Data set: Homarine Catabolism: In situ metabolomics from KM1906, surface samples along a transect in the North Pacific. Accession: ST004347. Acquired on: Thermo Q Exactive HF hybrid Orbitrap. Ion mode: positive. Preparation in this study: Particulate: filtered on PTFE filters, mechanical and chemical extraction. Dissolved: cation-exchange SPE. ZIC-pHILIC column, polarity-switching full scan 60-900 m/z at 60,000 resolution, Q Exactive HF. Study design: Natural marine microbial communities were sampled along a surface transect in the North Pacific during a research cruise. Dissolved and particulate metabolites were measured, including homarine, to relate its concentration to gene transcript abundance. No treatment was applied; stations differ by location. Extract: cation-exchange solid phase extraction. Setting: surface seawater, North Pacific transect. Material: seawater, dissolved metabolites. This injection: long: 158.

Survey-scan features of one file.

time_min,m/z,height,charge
8.56,97.051,1.8e4,-
8.56,185.076,1.8e4,-
8.57,193.010,5.0e4,-
8.57,89.072,4.0e4,-
8.57,249.185,2.2e4,-
8.57,178.123,2.2e4,-
8.57,66.035,2.0e4,-
8.57,137.057,1.9e4,-
8.57,73.040,1.7e4,-
8.59,123.028,4.4e4,-
8.59,184.072,1.8e4,-
8.60,165.058,5.1e4,-
8.60,180.102,4.5e4,-
8.60,120.056,3.4e4,-
8.60,107.061,2.9e4,-
8.60,185.165,2.3e4,-
8.60,292.061,2.2e4,-
8.60,217.118,2.1e4,-
8.60,228.123,2.0e4,-
8.60,70.041,1.6e4,-
8.62,198.128,1.6e4,-
8.62,157.074,1.5e4,-
8.62,212.165,1.5e4,-
8.63,289.249,2.0e4,-
8.63,136.062,1.8e4,-
8.63,324.217,1.8e4,-
8.67,146.081,2.8e4,-
8.67,166.086,2.6e4,-
8.67,402.885,1.9e4,-
8.67,445.165,1.8e4,-
8.67,456.883,1.5e4,-
8.68,173.092,2.6e4,-
8.68,129.102,2.6e4,-
8.68,108.045,2.5e4,-
8.68,144.081,1.8e4,-
8.68,171.077,1.6e4,-
8.68,209.154,1.5e4,-
8.68,130.123,1.5e4,-
8.70,160.097,7.6e4,-
8.70,129.066,2.5e4,-
8.70,136.039,2.4e4,-
8.70,227.274,1.9e4,-
8.70,97.065,1.5e4,-
8.70,141.983,1.5e4,-
8.71,170.100,4.8e4,-
8.71,294.076,2.1e4,-
8.71,115.051,1.5e4,-
8.73,179.045,2.0e4,-
8.73,170.154,1.6e4,-
8.74,125.130,8.3e4,-
8.74,120.066,4.7e4,-
8.74,376.117,2.0e4,-
8.74,210.093,1.7e4,-
8.76,230.048,8.9e4,-
8.76,95.050,7.8e4,-
8.76,136.022,4.7e4,-
8.76,79.125,2.8e4,-
8.77,81.135,1.9e4,-
8.81,229.082,4.1e4,-
8.81,252.144,1.9e4,-
8.81,145.170,1.5e4,-
8.81,222.113,1.5e4,-
8.82,200.071,4.9e4,-
8.82,416.847,2.6e4,-
8.84,356.280,1.5e4,-
8.87,227.201,1.6e4,-
8.87,98.091,1.6e4,-
8.88,218.936,7.5e4,-
8.88,356.881,5.8e4,-
8.88,107.967,3.5e4,-
8.88,166.975,2.6e4,-
8.88,338.870,2.4e4,-
8.88,164.071,2.2e4,-
8.88,105.034,1.5e4,-
8.88,142.996,1.5e4,-
8.88,102.067,1.5e4,-
8.88,285.201,1.5e4,-
8.90,78.956,2.3e4,-
8.90,108.081,2.0e4,-
8.90,147.080,1.8e4,-
8.90,106.075,1.7e4,-
8.92,168.946,4.7e4,-
8.92,137.984,3.5e4,-
8.92,255.021,3.2e4,-
8.92,279.903,2.8e4,-
8.92,213.060,2.5e4,-
8.93,240.919,3.2e4,-
8.93,378.863,2.7e4,-
8.93,202.922,2.2e4,-
8.93,170.045,1.7e4,-
8.93,188.948,1.6e4,-
8.93,130.134,1.6e4,-
8.95,224.128,8.0e4,-
8.95,178.107,5.2e4,-
8.95,194.103,3.0e4,-
8.95,397.916,2.0e4,-
8.95,430.025,1.7e4,-
8.95,161.092,1.7e4,-
8.95,72.045,1.5e4,-
8.95,222.950,1.5e4,-
8.97,188.027,3.0e4,-
8.97,231.040,1.8e4,-
8.97,266.101,1.7e4,-
8.97,139.112,1.6e4,-
8.98,234.918,3.6e4,-
8.98,142.080,2.4e4,-
8.98,268.061,1.9e4,-
8.98,280.900,1.8e4,-
8.98,170.118,1.7e4,-
9.00,213.094,1.8e4,-
9.00,357.880,1.6e4,-
9.00,253.080,1.5e4,-
9.01,153.077,1.8e4,-
9.03,136.022,4.9e4,-
9.04,300.885,4.3e4,-
9.04,316.189,3.7e4,-
9.04,195.000,3.5e4,-
9.04,162.929,2.4e4,-
9.04,109.076,2.2e4,-
9.04,161.983,2.0e4,-
9.04,319.055,1.7e4,-
9.04,181.123,1.6e4,-
9.04,318.939,1.5e4,-
9.04,203.956,1.5e4,-
9.06,120.102,3.4e4,-
9.06,205.947,2.5e4,-
9.06,135.017,1.7e4,-
9.06,125.038,1.5e4,-
9.06,224.992,1.5e4,-
9.06,275.928,1.5e4,-
9.08,117.074,6.2e4,-
9.08,100.040,5.9e4,-
9.08,144.928,5.3e4,-
9.08,395.053,2.1e4,-
9.08,155.118,1.6e4,-
9.09,118.050,3.4e4,-
9.09,75.094,2.5e4,-
9.09,556.843,1.8e4,-
9.09,304.176,1.7e4,-
9.09,180.041,1.6e4,-
9.09,71.050,1.5e4,-
9.09,155.107,1.5e4,-
9.11,120.096,3.4e4,-
9.11,168.066,3.1e4,-
9.11,129.077,2.1e4,-
9.11,294.973,1.9e4,-
9.11,96.958,1.8e4,-
9.11,384.359,1.8e4,-
9.11,397.916,1.5e4,-
9.11,188.128,1.5e4,-
9.12,227.276,2.2e4,-
9.12,68.050,2.0e4,-
9.12,87.064,1.6e4,-
9.12,247.129,1.5e4,-
9.14,366.052,1.8e4,-
9.14,475.893,1.6e4,-
9.16,276.895,2.7e4,-
9.16,142.086,1.6e4,-
9.16,275.992,1.5e4,-
9.16,200.128,1.5e4,-
9.17,167.079,3.8e4,-
9.17,201.092,2.3e4,-
9.17,256.118,2.3e4,-
9.17,98.061,2.2e4,-
9.17,336.862,1.8e4,-
9.17,102.067,1.5e4,-
9.19,152.071,8.0e4,-
9.19,190.050,5.6e4,-
9.19,294.033,4.6e4,-
9.19,418.153,3.9e4,-
9.19,107.071,3.6e4,-
9.19,75.097,2.7e4,-
9.19,145.097,2.2e4,-
9.19,198.128,1.8e4,-
9.19,114.067,1.6e4,-
9.19,476.857,1.5e4,-
9.20,372.089,2.0e4,-
9.20,84.081,1.8e4,-
9.20,292.061,1.7e4,-
9.20,198.149,1.6e4,-
9.20,106.075,1.5e4,-
9.22,76.103,8.1e4,-
9.22,373.095,6.7e4,-
9.22,131.163,1.8e4,-
9.23,285.201,2.1e4,-
9.23,172.039,1.9e4,-
9.23,174.113,1.7e4,-
9.23,198.113,1.6e4,-
9.25,349.995,5.6e4,-
9.25,244.061,4.0e4,-
9.25,184.061,3.5e4,-
9.25,124.112,2.7e4,-
9.25,314.147,2.1e4,-
9.25,96.033,2.1e4,-
9.25,258.818,2.0e4,-
9.25,139.112,1.8e4,-
9.25,164.141,1.6e4,-
9.25,101.060,1.5e4,-
9.26,121.975,3.0e4,-
9.26,140.143,1.8e4,-
9.26,110.060,1.7e4,-
9.26,282.031,1.7e4,-
9.26,294.076,1.7e4,-
9.28,244.118,5.2e4,-
9.28,205.993,3.0e4,-
9.28,456.883,2.0e4,-
9.28,125.082,1.7e4,-
9.28,103.132,1.5e4,-
9.30,289.176,2.3e4,-
9.30,711.071,2.2e4,-
9.30,270.040,1.9e4,-
9.30,220.030,1.7e4,-
9.31,112.040,5.0e4,-
9.31,718.023,3.1e4,-
9.31,258.040,2.3e4,-
9.31,202.108,2.3e4,-
9.31,720.020,1.9e4,-
9.33,257.153,5.7e4,-
9.33,713.067,3.4e4,-
9.33,716.026,2.4e4,-
9.33,722.979,2.3e4,-
9.33,720.982,1.8e4,-
9.33,211.108,1.7e4,-
9.33,376.898,1.6e4,-
9.33,130.061,1.5e4,-
9.33,221.938,1.5e4,-
9.34,156.984,4.4e4,-
9.34,520.356,1.9e4,-
9.34,104.024,1.8e4,-
9.34,158.081,1.8e4,-
9.34,207.040,1.8e4,-
9.34,219.941,1.7e4,-
9.34,196.081,1.5e4,-
9.36,227.272,1.9e4,-
9.38,355.369,3.6e4,-
9.38,409.950,2.4e4,-
9.38,182.081,2.2e4,-
9.38,105.034,1.8e4,-
9.38,416.217,1.6e4,-
9.38,467.909,1.5e4,-
9.38,115.958,1.5e4,-
9.39,148.035,4.6e4,-
9.39,241.004,2.1e4,-
9.39,185.165,1.9e4,-
9.39,231.875,1.9e4,-
9.39,144.066,1.7e4,-
9.39,366.374,1.7e4,-
9.39,216.160,1.6e4,-
9.39,97.065,1.5e4,-
9.39,162.076,1.5e4,-
9.39,151.097,1.5e4,-
9.39,142.996,1.5e4,-
9.41,140.904,4.4e4,-
9.41,200.008,1.7e4,-
9.41,128.144,1.5e4,-
9.42,138.907,6.9e4,-
9.42,115.051,3.9e4,-
9.42,96.922,3.5e4,-
9.42,98.985,2.9e4,-
9.42,286.117,2.2e4,-
9.42,214.943,2.1e4,-
9.42,212.165,1.9e4,-
9.42,142.080,1.7e4,-
9.42,288.156,1.7e4,-
9.42,123.067,1.5e4,-
9.42,98.919,1.5e4,-
9.44,95.050,8.3e4,-
9.44,194.045,3.9e4,-
9.44,254.824,2.5e4,-
9.44,174.994,1.8e4,-
9.44,200.859,1.8e4,-
9.44,85.051,1.7e4,-
9.46,198.862,4.1e4,-
9.46,196.865,4.0e4,-
9.46,216.940,2.0e4,-
9.46,194.103,1.7e4,-
9.47,166.086,2.1e4,-
9.47,332.186,1.8e4,-
9.47,117.066,1.6e4,-
9.47,314.780,1.5e4,-
9.50,198.011,3.9e4,-
9.50,226.108,3.8e4,-
9.50,256.821,3.7e4,-
9.50,143.082,3.6e4,-
9.50,245.186,1.9e4,-
9.50,170.154,1.6e4,-
9.50,369.135,1.5e4,-
9.52,351.991,4.1e4,-
9.52,232.061,2.9e4,-
9.52,189.015,2.1e4,-
9.52,407.953,1.9e4,-
9.52,416.374,1.8e4,-
9.52,153.077,1.5e4,-
9.53,133.061,2.2e4,-
9.53,225.135,1.6e4,-
9.53,312.872,1.5e4,-
9.55,336.862,2.4e4,-
9.55,198.149,1.6e4,-
9.55,206.103,1.5e4,-
9.57,146.000,3.8e4,-
9.57,156.150,1.5e4,-
9.58,140.959,8.8e4,-
9.58,141.984,1.7e4,-
9.58,106.075,1.6e4,-
9.58,145.170,1.5e4,-
9.60,276.895,3.9e4,-
9.60,278.893,1.7e4,-
9.60,239.128,1.6e4,-
9.61,458.847,2.5e4,-
9.61,173.092,1.8e4,-
9.61,284.295,1.7e4,-
9.61,188.948,1.6e4,-
9.61,475.894,1.6e4,-
9.61,392.960,1.5e4,-
9.63,258.040,2.0e4,-
9.63,311.905,1.7e4,-
9.63,147.998,1.6e4,-
9.63,103.132,1.6e4,-
9.63,147.081,1.5e4,-
9.65,134.081,6.6e4,-
9.65,133.105,2.3e4,-
9.65,153.091,2.0e4,-
9.65,210.930,1.6e4,-
9.66,255.021,2.3e4,-
9.68,117.066,1.9e4,-
9.68,154.086,1.5e4,-
9.69,104.107,5.7e4,-
9.69,186.197,2.0e4,-
9.71,151.062,7.1e4,-
9.71,479.865,1.9e4,-
9.71,141.955,1.8e4,-
9.71,352.910,1.7e4,-
9.72,251.223,1.8e4,-
9.72,130.134,1.7e4,-
9.72,124.042,1.5e4,-
9.74,256.059,2.5e4,-
9.76,187.144,3.9e4,-
9.76,212.033,3.5e4,-
9.76,422.870,2.1e4,-
9.76,430.025,2.1e4,-
9.76,128.107,1.7e4,-
9.77,244.061,4.0e4,-
9.77,188.027,2.4e4,-
9.77,473.898,1.9e4,-
9.77,556.843,1.6e4,-
9.77,396.395,1.6e4,-
9.77,216.067,1.5e4,-
9.79,382.130,3.3e4,-
9.79,166.975,1.9e4,-
9.79,110.060,1.6e4,-
9.79,360.852,1.6e4,-
9.79,182.048,1.5e4,-
9.80,316.189,3.3e4,-
9.80,318.939,1.6e4,-
9.80,116.053,1.6e4,-
9.80,304.176,1.6e4,-
9.82,288.290,2.8e4,-
9.82,117.139,2.2e4,-
9.82,122.072,2.2e4,-
9.82,102.067,1.8e4,-
9.82,223.960,1.7e4,-
9.82,425.267,1.6e4,-
9.82,101.060,1.5e4,-
9.82,115.087,1.5e4,-
9.84,253.029,3.9e4,-
9.84,136.047,3.7e4,-
9.84,107.061,3.4e4,-
9.84,84.056,3.1e4,-
9.84,402.885,2.2e4,-
9.84,227.272,2.0e4,-
9.84,63.027,2.0e4,-
9.84,223.038,1.8e4,-
9.84,114.067,1.6e4,-
9.84,246.243,1.5e4,-
9.85,97.040,6.7e4,-
9.85,96.056,6.7e4,-
9.85,216.095,5.7e4,-
9.85,159.022,4.6e4,-
9.85,120.056,4.6e4,-
9.85,85.051,4.2e4,-
9.85,123.056,3.9e4,-
9.85,192.058,3.3e4,-
9.85,128.057,2.7e4,-
9.85,106.066,2.3e4,-
9.85,120.081,2.1e4,-
9.85,97.051,2.0e4,-
9.85,369.135,1.9e4,-
9.85,84.081,1.8e4,-
9.85,188.128,1.8e4,-
9.85,84.045,1.7e4,-
9.85,136.062,1.6e4,-
9.85,252.046,1.6e4,-
9.85,356.280,1.5e4,-
9.87,96.045,6.2e4,-
9.87,117.103,2.0e4,-
9.87,134.097,1.8e4,-
9.88,247.050,2.7e4,-
9.88,113.046,2.5e4,-
9.88,175.108,1.6e4,-
9.88,424.124,1.5e4,-
